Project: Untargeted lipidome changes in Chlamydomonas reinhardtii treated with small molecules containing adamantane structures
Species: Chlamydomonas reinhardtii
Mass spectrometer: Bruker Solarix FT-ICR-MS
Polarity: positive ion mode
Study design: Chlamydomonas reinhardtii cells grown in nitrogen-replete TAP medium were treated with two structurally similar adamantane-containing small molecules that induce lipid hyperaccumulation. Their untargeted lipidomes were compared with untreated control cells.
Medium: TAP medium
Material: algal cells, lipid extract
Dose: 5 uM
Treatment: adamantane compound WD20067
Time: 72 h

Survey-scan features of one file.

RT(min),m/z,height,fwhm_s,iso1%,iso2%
21.86,477.278,3.5e6,11,54,-
21.86,1967.181,3.0e6,7,-,-
21.86,790.406,2.1e6,18,-,-
21.86,395.240,2.1e6,14,-,-
21.87,585.439,1.1e7,14,43,-
21.87,755.475,8.9e6,4,87,-
21.87,255.165,6.6e6,12,24,-
21.87,2260.331,5.0e6,7,35,-
21.87,790.456,4.5e6,11,-,-
21.87,191.377,4.2e6,11,-,-
21.87,1701.717,3.7e6,8,58,-
21.87,954.341,3.3e6,12,55,-
21.87,1924.029,2.9e6,17,-,-
21.87,2340.160,2.1e6,5,-,-
21.88,805.511,1.1e7,9,-,-
21.88,755.603,1.1e7,10,100,-
21.88,2257.328,8.0e6,9,154,99
21.88,382.763,7.8e6,13,-,-
21.88,585.423,7.3e6,15,-,-
21.88,191.140,5.5e6,7,-,-
21.88,503.764,5.0e6,9,101,-
21.88,1940.696,4.5e6,7,-,-
21.88,1515.995,3.6e6,13,52,-
21.88,1700.457,3.2e6,11,104,63
21.88,770.405,2.3e6,11,-,-
21.88,503.717,2.0e6,9,86,-
21.89,832.572,1.2e7,13,54,-
21.89,254.858,1.1e7,8,-,-
21.89,382.298,9.7e6,6,-,-
21.89,1513.523,8.3e6,11,231,-
21.89,805.537,8.1e6,13,-,-
21.89,191.135,7.7e6,7,-,-
21.89,1700.883,7.6e6,5,99,61
21.89,1514.863,6.3e6,13,-,-
21.89,254.825,5.7e6,9,43,-
21.89,254.865,5.2e6,14,-,-
21.89,255.171,5.0e6,8,29,-
21.89,1536.965,4.9e6,11,103,59
21.89,1512.376,4.1e6,12,44,-
21.89,416.259,4.1e6,11,56,-
21.89,191.380,3.9e6,9,-,-
21.89,152.908,3.5e6,9,-,-
21.89,1944.869,3.0e6,7,-,-
21.89,755.565,3.0e6,11,99,-
21.89,255.183,3.0e6,8,-,-
21.89,152.906,2.8e6,10,-,-
21.89,152.912,2.8e6,7,-,-
21.89,1582.871,2.2e6,3,-,-
21.89,923.396,2.2e6,9,65,-
21.89,724.442,2.2e6,10,-,-
21.89,416.274,2.1e6,10,67,-
21.90,1536.866,3.2e6,7,85,53
21.90,764.701,2.7e6,10,-,-
21.90,791.460,2.6e6,11,-,-
21.91,1700.713,3.6e6,10,-,-
21.91,1510.115,2.8e6,9,-,-
21.93,923.486,3.6e6,14,69,-
21.93,382.779,3.5e6,6,28,-
21.93,586.427,3.4e6,15,27,-
21.93,1927.527,2.5e6,5,-,-
21.94,764.608,4.9e6,5,-,-
21.94,254.860,4.1e6,6,-,-
21.94,1929.140,3.3e6,4,-,-
21.95,790.501,7.9e6,11,-,-
21.95,1924.001,3.0e6,20,-,-
21.95,724.461,2.3e6,12,52,-
21.96,903.532,6.0e6,14,-,-
21.96,724.496,5.0e6,15,48,-
21.96,1582.708,2.8e6,6,52,-
21.96,1928.613,2.7e6,5,-,-
21.96,1006.626,2.2e6,6,72,-
21.97,1932.315,5.4e6,35,-,-
21.97,1940.672,4.6e6,24,-,-
21.97,1580.471,4.0e6,8,95,56
21.97,417.247,3.5e6,7,47,-
21.97,903.444,2.8e6,9,65,-
21.98,1944.904,2.9e6,14,-,-
21.99,928.507,8.2e6,17,-,-
21.99,417.232,7.7e6,9,46,-
21.99,1928.130,5.3e6,23,-,-
21.99,766.570,3.5e6,19,-,-
21.99,903.474,3.5e6,4,-,-
21.99,417.261,2.3e6,6,51,-
22.00,1932.326,5.1e6,14,-,-
22.03,903.494,3.1e6,12,-,-
22.03,646.763,2.7e6,2,-,-
22.04,1940.692,4.4e6,5,-,-
22.13,955.530,1.0e7,17,-,-
22.13,646.807,2.7e6,5,-,-
22.15,956.584,2.8e6,7,-,-
22.15,1702.968,2.5e6,5,-,-
22.16,1944.884,2.9e6,14,-,-
22.17,1703.998,3.0e6,7,67,-
22.18,587.423,2.5e6,11,53,-
22.19,1516.919,4.7e6,8,-,-
22.19,587.453,2.2e6,7,49,-
22.20,1514.540,6.0e6,8,95,49
22.20,383.260,6.0e6,11,42,-
22.20,255.502,2.1e6,10,41,-
22.22,798.490,4.2e6,9,-,-
22.22,587.438,2.7e6,12,49,-
22.24,798.560,6.0e6,9,53,-
22.24,1508.933,4.7e6,9,-,-
22.25,764.529,2.9e6,15,-,-
22.26,799.493,2.4e6,9,77,-
22.27,1509.935,4.4e6,9,-,-
22.28,798.533,6.9e6,19,59,-
22.28,798.444,4.6e6,21,-,-
22.30,760.436,6.1e6,9,-,-
22.30,760.382,4.5e6,12,44,17
22.30,761.476,3.3e6,9,-,-
22.30,793.520,2.7e6,5,-,-
22.30,571.431,2.3e6,12,-,-
22.31,1944.918,2.9e6,10,-,-
22.31,792.464,2.7e6,9,47,-
22.31,784.468,2.6e6,7,-,-
22.31,799.447,2.4e6,22,-,-
22.32,1924.046,3.0e6,10,-,-
22.32,646.734,2.4e6,5,-,-
22.34,784.493,2.5e6,11,-,-
22.36,1928.136,4.4e6,29,-,-
22.37,800.521,3.5e6,5,-,-
22.39,792.483,2.8e6,7,-,-
22.41,931.333,4.2e6,3,-,-
22.41,1944.877,3.0e6,13,-,-
22.41,1672.982,2.5e6,12,93,-
22.42,798.562,5.9e6,11,54,-
22.42,956.534,4.9e6,4,-,-
22.42,810.490,2.1e6,3,-,-
22.45,1843.441,4.3e6,9,63,24
22.45,800.459,2.7e6,19,49,-
22.46,1932.289,5.4e6,23,-,-
22.46,801.548,2.7e6,8,-,-
22.47,310.186,4.9e6,10,55,-
22.47,799.531,2.6e6,5,-,-
22.47,646.763,2.4e6,5,-,-
22.47,647.236,2.1e6,5,-,-
22.48,800.578,6.2e6,13,53,17
22.48,1842.428,3.7e6,9,-,-
22.48,232.644,2.6e6,9,-,-
22.48,310.214,2.2e6,7,-,-
22.48,466.302,2.2e6,11,-,-
22.48,1723.007,2.1e6,11,84,-
22.49,800.543,5.8e6,7,-,-
22.49,310.200,5.7e6,9,45,-
22.49,810.482,3.2e6,10,41,-
22.49,232.648,3.1e6,8,-,-
22.49,310.194,3.1e6,9,55,-
22.49,905.504,2.5e6,23,-,-
22.50,1678.909,9.9e6,11,94,58
22.50,465.339,7.5e6,10,59,-
22.50,810.514,4.0e6,13,44,-
22.50,1869.085,3.3e6,9,-,-
22.50,310.236,3.1e6,9,67,-
22.50,931.285,2.7e6,11,40,-
22.50,998.638,2.1e6,13,60,-
22.50,310.209,2.1e6,3,-,-
22.50,1868.929,2.0e6,7,126,-
22.51,830.553,5.4e6,11,50,-
22.51,830.523,4.6e6,13,-,-
22.51,919.528,3.7e6,10,64,49
22.51,1923.999,3.1e6,29,-,-
22.51,1678.488,3.1e6,15,97,63
22.52,1707.037,3.0e6,12,-,-
22.54,792.468,5.5e6,11,59,-
22.54,1020.534,5.0e6,13,77,-
22.54,1749.016,3.7e6,9,99,57
22.54,1870.090,3.5e6,9,66,34
22.54,911.472,3.2e6,6,-,-
22.54,993.613,2.7e6,10,68,-
22.54,891.532,2.7e6,12,58,-
22.54,830.478,2.1e6,13,-,-
22.55,1020.640,1.1e7,13,61,23
22.55,903.379,8.7e6,17,62,20
22.55,478.266,6.8e6,11,51,-
22.55,792.420,5.4e6,12,50,-
22.55,764.546,4.1e6,19,-,-
22.55,1040.479,3.7e6,9,76,45
22.55,478.286,3.2e6,10,49,-
22.55,478.306,3.2e6,11,54,-
22.55,956.360,3.0e6,11,53,-
22.56,903.449,1.1e7,14,60,27
22.56,1705.032,5.0e6,11,99,-
22.56,911.418,4.8e6,17,40,-
22.56,1020.444,4.0e6,13,65,-
22.56,1678.794,3.4e6,8,97,63
22.56,771.451,3.3e6,8,51,-
22.56,935.560,2.1e6,6,-,-
22.57,767.569,7.0e6,19,-,-
22.57,1040.593,6.3e6,13,88,47
22.57,1540.982,3.5e6,11,95,60
22.57,911.346,3.0e6,34,39,-
22.57,451.738,3.0e6,18,63,-
22.57,454.725,2.6e6,9,-,-
22.57,1040.388,2.4e6,13,83,46
22.57,794.535,2.1e6,5,-,-
22.57,746.536,2.1e6,16,57,-
22.58,910.475,1.1e7,7,-,-
22.58,904.498,7.3e6,21,-,-
22.58,836.397,5.2e6,12,50,-
